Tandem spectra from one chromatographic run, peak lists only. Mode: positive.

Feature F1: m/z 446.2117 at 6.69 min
133.084=730, 244.170=841, 308.987=698, 381.308=698, 385.219=714, 428.231=651, 443.272=762, 443.330=1000, 444.307=841, 444.339=794

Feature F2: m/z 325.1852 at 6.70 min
107.088=568, 137.129=511, 153.162=523, 206.036=636, 239.975=284, 267.265=943, 285.286=1000, 303.054=523, 303.935=739, 323.259=443

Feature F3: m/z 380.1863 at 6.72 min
145.044=783, 163.031=800, 205.029=933, 229.081=800, 241.992=1000, 281.139=867, 319.033=833, 323.964=767, 368.206=783, 378.298=717

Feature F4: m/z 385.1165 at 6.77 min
150.145=548, 166.074=658, 263.998=576, 266.754=644, 313.949=452, 341.210=548, 342.225=466, 342.404=644, 360.238=493, 383.183=1000

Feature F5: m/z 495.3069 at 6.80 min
133.084=918, 161.124=853, 210.150=885, 222.149=787, 313.706=967, 328.208=1000, 361.203=853, 363.320=820, 493.147=836, 493.331=918

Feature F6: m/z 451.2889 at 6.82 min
133.094=598, 177.108=1000, 195.122=641, 251.224=630, 257.245=587, 281.246=543, 326.336=565, 384.193=554, 407.896=576, 449.303=565

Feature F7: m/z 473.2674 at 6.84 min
142.083=718, 147.180=781, 158.926=734, 222.984=874, 246.034=703, 347.864=718, 373.203=750, 393.142=687, 395.129=766, 397.006=1000

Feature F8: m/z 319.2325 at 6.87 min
133.089=627, 147.118=559, 151.095=831, 208.799=644, 220.871=932, 242.907=1000, 251.097=1000, 257.010=424, 261.122=407, 317.085=593

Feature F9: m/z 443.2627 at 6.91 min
135.006=689, 166.067=705, 166.999=869, 245.139=672, 247.134=1000, 309.270=738, 337.199=951, 409.276=836, 441.316=902, 441.351=722

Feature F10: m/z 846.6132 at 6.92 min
124.089=598, 135.008=549, 359.028=541, 512.703=508, 686.171=557, 741.374=500, 813.492=492, 813.719=525, 842.101=631, 844.509=1000

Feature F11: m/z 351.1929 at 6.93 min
135.084=500, 160.130=611, 203.031=514, 218.179=709, 233.907=555, 311.960=736, 335.309=403, 341.385=583, 349.175=1000, 349.267=486

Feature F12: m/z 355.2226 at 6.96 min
220.921=500, 255.936=558, 261.988=558, 281.253=616, 285.184=605, 297.239=593, 332.295=535, 335.823=593, 353.267=535, 353.349=1000

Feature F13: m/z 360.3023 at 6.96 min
91.071=964, 143.884=890, 163.115=927, 222.919=854, 257.169=727, 259.943=709, 289.898=800, 322.866=1000, 323.291=745, 358.361=872

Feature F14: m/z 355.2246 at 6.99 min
122.137=702, 137.081=824, 216.117=894, 263.236=772, 310.360=894, 314.299=719, 322.851=737, 331.299=1000, 353.293=789, 355.225=772

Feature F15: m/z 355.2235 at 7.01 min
270.053=577, 295.287=654, 297.181=525, 313.296=910, 331.302=948, 332.304=1000, 341.275=590, 350.196=564, 353.270=615, 353.359=525

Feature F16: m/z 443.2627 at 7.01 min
279.274=760, 340.202=573, 351.198=547, 385.181=974, 424.500=534, 428.219=573, 440.240=534, 441.260=1000, 441.306=534, 443.264=520

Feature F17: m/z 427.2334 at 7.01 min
137.137=575, 149.130=616, 295.188=616, 366.186=657, 385.169=1000, 387.755=589, 398.193=753, 410.231=767, 425.261=767, 425.310=603

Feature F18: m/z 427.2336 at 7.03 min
207.083=1000, 245.061=809, 259.087=762, 273.129=746, 316.001=714, 324.333=793, 411.275=825, 424.344=746, 425.238=730, 425.371=746

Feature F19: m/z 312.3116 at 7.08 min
99.084=1000, 112.883=780, 152.051=983, 161.096=322, 218.955=627, 262.142=102, 267.124=356, 297.040=746, 298.104=610, 310.279=458

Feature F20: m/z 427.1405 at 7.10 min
206.062=855, 224.103=1000, 311.324=946, 338.310=764, 339.222=818, 350.340=764, 385.196=691, 418.433=746, 425.213=746, 425.292=727

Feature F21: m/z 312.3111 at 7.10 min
100.931=685, 136.120=944, 219.999=648, 227.827=556, 271.743=704, 273.883=648, 277.166=611, 280.016=630, 296.197=1000, 310.160=574

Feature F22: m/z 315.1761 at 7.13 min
115.926=258, 162.100=327, 176.805=286, 243.025=299, 247.012=252, 257.182=265, 279.164=306, 312.357=347, 313.209=449, 313.365=1000

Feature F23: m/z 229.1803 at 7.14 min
139.124=812, 145.126=506, 146.963=459, 183.089=482, 184.111=541, 184.892=565, 185.108=1000, 191.184=494, 195.131=635, 207.038=447

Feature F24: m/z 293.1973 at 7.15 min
87.972=47, 99.992=123, 122.093=127, 140.128=170, 146.036=123, 160.135=1000, 161.139=143, 236.144=153, 273.165=187, 273.222=323

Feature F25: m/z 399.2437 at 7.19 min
209.971=822, 251.208=947, 299.153=875, 311.335=947, 334.773=911, 335.918=929, 337.777=893, 356.247=1000, 362.236=875, 392.211=929

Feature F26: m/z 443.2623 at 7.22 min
272.919=913, 311.296=1000, 334.991=870, 349.235=870, 356.198=978, 361.350=1000, 361.857=935, 376.984=957, 424.327=978, 427.317=870

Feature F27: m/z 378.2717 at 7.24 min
130.162=947, 156.953=772, 195.122=702, 208.768=631, 226.948=860, 261.109=597, 302.016=877, 322.122=1000, 364.333=667, 376.200=684

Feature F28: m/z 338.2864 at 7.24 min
135.005=1000, 142.128=804, 155.143=725, 198.186=765, 225.194=725, 254.251=961, 259.863=824, 270.989=824, 277.007=725, 322.308=725

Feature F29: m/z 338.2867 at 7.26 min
94.969=866, 100.075=761, 135.003=687, 139.153=776, 151.152=1000, 152.945=672, 165.163=732, 184.170=776, 193.024=851, 313.202=657

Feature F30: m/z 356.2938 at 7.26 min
135.001=80, 135.112=88, 205.175=95, 226.214=74, 263.091=78, 268.262=124, 303.305=138, 321.314=269, 338.342=1000, 339.345=447

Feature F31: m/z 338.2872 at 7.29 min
109.022=446, 113.149=364, 139.113=388, 149.138=397, 152.110=380, 184.170=380, 202.997=421, 279.124=347, 303.197=463, 321.312=1000

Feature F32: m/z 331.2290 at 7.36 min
95.089=167, 109.103=110, 170.086=108, 204.964=121, 222.230=121, 239.238=256, 257.248=105, 313.275=1000, 314.269=279, 315.271=108

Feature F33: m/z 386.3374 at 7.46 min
133.082=566, 180.037=631, 187.008=513, 283.262=553, 293.269=500, 324.358=539, 338.370=539, 340.286=500, 368.390=1000, 369.238=605

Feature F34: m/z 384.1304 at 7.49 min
197.045=400, 242.894=344, 272.068=1000, 318.883=448, 319.158=360, 323.269=384, 324.279=384, 368.385=720, 369.429=456, 382.303=352

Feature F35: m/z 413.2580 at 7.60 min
160.085=667, 211.103=733, 242.984=583, 327.325=717, 351.309=600, 356.896=750, 358.040=633, 394.409=850, 411.303=733, 411.341=1000

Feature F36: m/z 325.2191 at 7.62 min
98.993=980, 123.117=1000, 191.071=647, 247.240=863, 257.102=725, 260.990=705, 267.277=725, 285.287=764, 286.287=784, 308.231=823

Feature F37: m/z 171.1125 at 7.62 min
83.488=1000, 84.822=418, 85.160=454, 105.344=964, 120.255=345, 131.532=200, 138.981=637

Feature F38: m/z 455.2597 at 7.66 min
107.938=860, 147.079=667, 172.030=754, 221.145=1000, 287.987=860, 288.811=667, 376.331=649, 413.174=754, 414.263=895, 438.350=632

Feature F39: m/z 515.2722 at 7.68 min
116.886=710, 177.051=694, 315.004=678, 325.251=581, 339.207=726, 381.296=581, 401.240=662, 403.259=726, 411.053=1000, 424.905=694

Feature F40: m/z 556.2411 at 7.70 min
313.297=756, 385.164=641, 429.070=666, 430.077=821, 435.330=641, 485.245=1000, 486.258=744, 530.649=821, 545.160=769, 553.789=615

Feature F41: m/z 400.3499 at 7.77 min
120.006=550, 173.078=550, 297.029=525, 311.293=1000, 315.011=662, 332.228=650, 336.000=637, 365.408=562, 383.400=675, 398.311=575

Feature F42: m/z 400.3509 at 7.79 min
105.074=889, 109.107=1000, 162.975=963, 228.999=834, 296.292=834, 311.313=778, 318.325=870, 358.982=796, 382.402=796, 398.315=778

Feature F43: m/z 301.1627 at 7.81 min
80.981=252, 141.129=252, 207.189=279, 221.231=257, 240.250=257, 257.249=492, 258.254=1000, 259.270=374, 276.278=335, 286.240=252

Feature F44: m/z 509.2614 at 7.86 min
121.068=1000, 178.122=929, 315.000=839, 393.318=911, 419.390=750, 429.351=929, 447.833=768, 449.803=821, 507.207=803, 507.330=732

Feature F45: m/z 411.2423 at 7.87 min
121.068=1000, 171.099=857, 227.058=857, 250.177=673, 308.029=837, 357.197=939, 367.203=694, 369.211=735, 409.179=735, 409.229=857

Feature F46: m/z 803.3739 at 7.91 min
226.951=1000, 311.301=471, 525.236=480, 605.903=549, 632.868=549, 774.444=578, 777.437=480, 790.447=490, 791.919=480, 801.030=902

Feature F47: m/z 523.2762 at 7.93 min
129.996=506, 257.197=540, 268.189=506, 316.008=552, 338.226=586, 357.995=655, 385.203=517, 476.693=632, 488.958=632, 521.345=1000

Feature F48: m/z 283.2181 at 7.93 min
95.098=762, 97.070=730, 97.102=651, 111.120=810, 115.079=730, 125.102=1000, 135.114=873, 190.901=683, 206.191=635, 281.132=746

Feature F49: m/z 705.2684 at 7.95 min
135.012=231, 159.069=245, 412.373=245, 585.430=1000, 586.432=322, 586.460=332, 625.478=336, 690.399=293, 702.431=269, 702.926=312

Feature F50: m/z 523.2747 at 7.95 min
119.095=821, 121.108=839, 135.012=839, 411.198=893, 436.655=821, 448.532=893, 457.346=804, 480.873=786, 506.717=857, 521.347=1000

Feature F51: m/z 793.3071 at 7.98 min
134.996=820, 135.010=951, 195.058=935, 320.246=803, 439.196=836, 674.489=886, 759.961=869, 774.709=918, 791.555=1000, 793.297=886

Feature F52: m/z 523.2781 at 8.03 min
210.124=710, 224.120=894, 232.124=579, 381.291=1000, 410.351=658, 455.241=789, 467.384=645, 489.353=592, 521.339=934, 521.421=710

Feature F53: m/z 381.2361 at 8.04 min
157.050=464, 215.059=1000, 245.166=655, 315.000=512, 339.226=488, 364.280=750, 378.294=595, 379.282=500, 379.367=500, 381.241=619

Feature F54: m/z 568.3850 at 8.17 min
265.166=194, 327.198=281, 359.994=186, 362.941=182, 382.300=174, 408.250=170, 415.309=178, 551.444=1000, 552.458=281, 553.474=178

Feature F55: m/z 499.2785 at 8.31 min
159.119=471, 226.958=1000, 234.068=405, 251.005=415, 276.159=396, 335.738=405, 362.929=547, 460.329=424, 479.360=387, 480.319=415

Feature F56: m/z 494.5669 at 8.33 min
135.003=524, 135.119=655, 265.254=643, 314.739=476, 378.813=536, 392.743=464, 449.220=619, 480.663=571, 491.249=536, 494.572=1000

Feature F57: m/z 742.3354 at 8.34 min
312.315=128, 381.294=169, 427.345=134, 708.461=1000, 708.965=631, 709.466=412, 709.966=221, 719.959=141, 738.464=210, 739.972=175

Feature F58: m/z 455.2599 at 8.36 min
134.022=818, 187.103=564, 199.128=1000, 273.096=618, 329.951=636, 356.690=636, 371.168=891, 452.825=691, 453.331=600, 453.363=581

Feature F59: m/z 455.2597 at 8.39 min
121.103=740, 197.226=620, 335.279=760, 381.199=780, 385.195=740, 432.317=1000, 452.308=940, 452.431=880, 453.041=780, 453.344=880

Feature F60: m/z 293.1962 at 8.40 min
105.997=83, 142.097=76, 142.125=88, 160.136=1000, 161.139=143, 248.226=84, 273.316=96, 290.216=89, 290.328=110, 291.154=81

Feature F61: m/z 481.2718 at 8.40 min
120.858=948, 168.111=1000, 268.906=689, 329.239=775, 343.915=707, 372.092=724, 381.299=741, 445.284=931, 464.840=707, 478.345=707

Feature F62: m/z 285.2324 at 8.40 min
111.124=714, 114.140=810, 121.103=1000, 125.097=857, 130.116=778, 131.110=778, 159.139=889, 177.167=698, 191.184=730, 215.197=810

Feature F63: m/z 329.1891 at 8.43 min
122.007=307, 124.122=235, 128.961=281, 227.172=275, 260.961=275, 267.272=294, 283.067=242, 285.279=301, 286.288=1000, 313.265=333

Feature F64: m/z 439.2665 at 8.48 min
233.150=404, 337.019=383, 343.900=585, 380.050=383, 407.755=191, 420.381=266, 434.396=266, 436.311=170, 437.237=1000, 437.321=415

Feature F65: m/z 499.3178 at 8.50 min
124.993=607, 176.945=574, 226.949=640, 265.280=722, 459.246=869, 479.582=1000, 496.835=705, 497.275=722, 497.310=771, 497.368=754

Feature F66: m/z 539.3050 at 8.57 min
272.205=659, 428.852=577, 474.019=624, 507.348=671, 510.851=600, 512.467=600, 520.344=577, 528.158=589, 536.229=600, 539.308=1000

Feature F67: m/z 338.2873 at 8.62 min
107.088=395, 135.005=343, 164.988=336, 170.169=373, 184.170=380, 193.192=358, 223.132=403, 233.235=373, 304.304=649, 321.316=1000

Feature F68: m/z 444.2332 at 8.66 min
131.934=844, 310.990=758, 367.073=948, 400.378=707, 427.353=862, 441.262=896, 441.358=707, 441.746=741, 442.141=1000, 442.267=707

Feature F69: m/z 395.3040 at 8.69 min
144.979=203, 145.102=327, 173.138=288, 215.079=261, 218.119=320, 241.194=242, 320.206=196, 349.830=209, 393.204=1000, 393.297=281

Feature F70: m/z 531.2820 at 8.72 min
250.186=553, 407.208=542, 461.269=521, 464.915=574, 498.913=511, 514.871=521, 528.366=511, 528.616=553, 529.316=723, 529.373=1000

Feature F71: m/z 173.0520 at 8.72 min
155.064=650, 171.143=1000

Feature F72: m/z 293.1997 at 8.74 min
113.026=174, 134.114=196, 149.952=159, 158.966=147, 159.104=144, 160.135=1000, 161.141=309, 229.126=138, 250.117=162, 273.219=229

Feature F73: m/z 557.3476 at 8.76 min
184.889=712, 215.144=773, 372.905=621, 422.922=833, 450.511=803, 553.877=682, 554.383=1000, 554.895=727, 555.305=803, 555.388=697

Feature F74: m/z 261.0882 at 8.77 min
153.088=771, 188.929=583, 190.192=333, 204.229=312, 259.077=896, 259.111=1000

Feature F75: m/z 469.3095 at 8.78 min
197.979=750, 265.964=1000, 315.004=588, 331.181=823, 337.322=485, 356.246=662, 359.997=603, 466.317=500, 466.818=809, 467.285=618

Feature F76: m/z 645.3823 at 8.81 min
75.972=603, 160.904=617, 179.029=617, 219.167=603, 223.147=617, 332.954=850, 540.884=671, 614.904=658, 643.428=1000, 643.682=740

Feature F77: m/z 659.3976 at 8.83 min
239.094=683, 361.115=800, 408.865=800, 410.339=800, 520.912=683, 526.226=717, 656.748=717, 657.095=883, 657.359=933, 657.393=1000

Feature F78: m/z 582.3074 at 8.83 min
135.008=855, 226.952=882, 253.217=658, 270.982=737, 385.367=723, 447.079=723, 549.415=658, 561.011=776, 580.369=1000, 580.617=658

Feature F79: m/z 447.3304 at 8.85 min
117.099=241, 127.153=231, 178.955=236, 216.020=278, 226.952=245, 242.925=222, 243.859=241, 313.310=490, 323.198=269, 381.296=1000

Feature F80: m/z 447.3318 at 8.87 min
113.137=268, 195.119=273, 197.228=717, 198.232=254, 226.954=307, 242.916=268, 255.266=1000, 256.272=390, 313.307=932, 314.319=293

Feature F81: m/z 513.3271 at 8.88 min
94.969=893, 227.224=803, 241.121=732, 309.995=714, 438.105=732, 440.724=911, 489.236=1000, 510.308=875, 510.362=821, 511.349=928

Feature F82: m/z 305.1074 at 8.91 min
129.992=428, 131.092=593, 160.816=472, 187.052=440, 238.904=451, 251.148=440, 256.761=319, 286.123=626, 303.110=659, 303.144=1000

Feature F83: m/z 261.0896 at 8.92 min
78.932=914, 184.897=783, 187.054=1000, 227.259=870, 259.075=870, 259.112=239, 259.288=826, 261.092=391

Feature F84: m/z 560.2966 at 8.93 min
118.975=683, 140.956=833, 286.943=783, 301.183=800, 315.004=817, 347.125=850, 407.232=734, 498.899=734, 557.430=1000, 557.753=766

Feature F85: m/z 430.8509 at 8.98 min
193.073=168, 207.031=130, 226.955=1000, 228.954=137, 271.090=209, 304.970=178, 370.160=168, 413.363=161, 428.309=209, 429.310=384

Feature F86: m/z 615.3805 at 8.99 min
111.084=495, 118.044=544, 199.055=425, 255.983=643, 429.363=485, 504.896=425, 538.296=564, 611.221=436, 612.460=475, 613.334=1000

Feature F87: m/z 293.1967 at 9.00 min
98.102=74, 99.102=90, 140.108=79, 155.071=95, 158.965=188, 160.135=1000, 168.018=81, 233.129=93, 251.245=86, 291.150=88

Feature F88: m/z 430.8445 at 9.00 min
90.987=176, 158.967=193, 201.076=148, 226.949=1000, 281.102=155, 291.014=200, 294.949=155, 308.728=152, 362.190=203, 429.320=179

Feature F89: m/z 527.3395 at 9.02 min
117.094=557, 207.877=522, 217.107=602, 244.126=522, 257.932=545, 502.582=545, 522.184=545, 525.041=545, 525.295=1000, 525.350=568

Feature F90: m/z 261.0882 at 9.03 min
84.892=437, 128.027=340, 159.066=437, 224.141=398, 259.082=398, 259.110=1000

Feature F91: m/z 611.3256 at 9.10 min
270.983=976, 276.944=459, 472.893=410, 474.938=1000, 529.798=418, 568.336=418, 576.889=434, 587.331=410, 609.372=500, 609.438=770

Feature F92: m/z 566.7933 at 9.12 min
226.951=883, 242.953=459, 311.229=459, 333.086=496, 430.911=1000, 482.131=423, 498.900=450, 542.961=478, 565.230=504, 565.276=469

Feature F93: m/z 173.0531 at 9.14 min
117.116=667, 140.904=685, 156.074=1000, 158.974=759, 160.097=611, 171.060=741, 171.092=926

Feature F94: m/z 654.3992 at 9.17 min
135.010=615, 226.955=675, 270.976=1000, 315.029=687, 517.385=699, 525.300=602, 587.326=771, 587.920=663, 652.030=651, 652.880=699

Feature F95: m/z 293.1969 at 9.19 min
114.129=109, 140.105=134, 158.967=163, 159.964=93, 160.135=1000, 161.141=161, 226.956=117, 250.155=78, 273.222=128, 274.214=89

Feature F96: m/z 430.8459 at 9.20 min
121.055=190, 174.111=207, 226.955=1000, 379.957=198, 387.954=194, 391.198=198, 415.053=232, 428.873=228, 429.215=236, 429.321=384

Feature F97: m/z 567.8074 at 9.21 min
158.965=311, 226.947=412, 327.048=241, 362.934=364, 430.912=1000, 470.220=224, 492.670=241, 542.988=254, 543.304=259, 565.357=426

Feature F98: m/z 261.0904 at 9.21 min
137.118=556, 201.153=778, 211.239=648, 219.120=963, 228.118=870, 256.305=519, 259.046=222, 259.081=370, 259.127=1000, 259.158=278

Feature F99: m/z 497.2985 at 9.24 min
226.951=1000, 230.885=186, 268.827=220, 308.098=191, 362.928=881, 429.977=208, 430.912=343, 494.840=237, 495.264=195, 495.350=254

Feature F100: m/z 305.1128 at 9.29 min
159.102=293, 231.046=402, 246.039=326, 264.185=478, 269.167=500, 275.112=152, 280.249=555, 303.104=1000, 303.139=239, 305.116=511

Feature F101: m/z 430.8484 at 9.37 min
120.989=121, 225.789=153, 226.954=1000, 227.946=144, 294.937=282, 362.925=186, 428.315=124, 429.263=169, 429.274=127, 429.321=181

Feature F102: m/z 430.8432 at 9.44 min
97.106=144, 158.967=210, 173.081=147, 226.953=1000, 227.032=158, 227.957=138, 294.938=181, 298.981=164, 362.919=161, 429.323=147

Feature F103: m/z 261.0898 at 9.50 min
134.966=532, 191.063=467, 192.949=558, 259.049=896, 259.078=1000, 259.111=571

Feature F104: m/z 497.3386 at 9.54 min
202.173=97, 226.952=1000, 268.306=95, 294.940=140, 362.920=142, 458.939=95, 479.121=95, 494.568=119, 495.296=138, 495.571=189

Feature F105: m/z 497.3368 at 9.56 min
158.964=143, 181.160=140, 226.954=1000, 227.954=143, 362.922=453, 363.919=157, 463.280=150, 475.411=130, 494.573=240, 495.294=243

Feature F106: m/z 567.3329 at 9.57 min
94.862=315, 158.027=261, 158.965=756, 226.951=1000, 294.944=348, 309.746=283, 362.929=739, 430.915=712, 532.343=342, 565.363=277

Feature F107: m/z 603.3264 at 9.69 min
226.954=572, 270.976=441, 317.172=993, 401.942=372, 558.328=345, 582.869=365, 600.413=345, 601.054=372, 601.318=448, 601.442=1000

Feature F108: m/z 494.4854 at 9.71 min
113.963=754, 135.017=719, 158.970=948, 213.117=1000, 223.264=807, 226.951=790, 294.945=965, 362.948=719, 491.240=719, 492.278=772

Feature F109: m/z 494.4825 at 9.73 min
226.951=1000, 243.291=214, 270.310=242, 270.981=511, 289.895=236, 356.160=214, 430.917=225, 456.385=225, 490.799=275, 491.138=269

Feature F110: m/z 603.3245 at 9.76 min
128.832=525, 158.966=475, 226.953=1000, 243.036=535, 270.980=505, 328.936=485, 430.143=485, 469.902=556, 595.470=576, 600.071=576

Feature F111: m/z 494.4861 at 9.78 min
226.955=632, 242.267=706, 292.934=1000, 298.350=794, 364.177=867, 388.271=867, 430.910=559, 444.197=691, 463.262=661, 491.283=617

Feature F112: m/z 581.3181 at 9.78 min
194.822=719, 200.955=688, 226.945=781, 255.235=781, 269.261=719, 430.919=688, 445.965=1000, 447.885=860, 544.291=688, 579.340=781

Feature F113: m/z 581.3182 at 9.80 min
135.003=579, 204.960=579, 257.136=523, 275.905=488, 309.042=523, 315.004=534, 513.864=534, 579.378=602, 579.476=1000, 579.720=568

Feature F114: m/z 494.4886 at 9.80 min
119.023=636, 181.951=477, 213.038=477, 217.115=545, 226.953=534, 270.317=1000, 298.351=602, 357.290=500, 414.878=523, 492.249=511

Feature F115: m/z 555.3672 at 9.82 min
135.010=883, 226.950=783, 266.965=817, 295.851=833, 297.335=783, 387.958=933, 463.957=800, 478.819=900, 534.425=900, 552.363=1000

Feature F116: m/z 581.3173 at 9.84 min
165.017=672, 270.969=641, 310.009=719, 327.218=688, 356.908=891, 362.926=688, 442.895=828, 497.275=984, 578.841=703, 579.347=1000

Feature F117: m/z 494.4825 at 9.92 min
107.901=420, 158.989=519, 226.953=1000, 242.283=321, 283.051=298, 294.002=382, 298.368=336, 463.267=321, 469.564=450, 492.714=366

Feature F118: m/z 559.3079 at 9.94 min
226.972=1000, 239.030=717, 285.295=717, 286.941=767, 352.901=767, 386.223=683, 400.287=850, 420.887=900, 430.903=683, 555.576=734

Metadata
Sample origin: Homo sapiens
MS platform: maXis
Extract: ethanol-water (1:1)
Method: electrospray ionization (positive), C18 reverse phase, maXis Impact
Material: skin swab
Clinical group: healthy
Title: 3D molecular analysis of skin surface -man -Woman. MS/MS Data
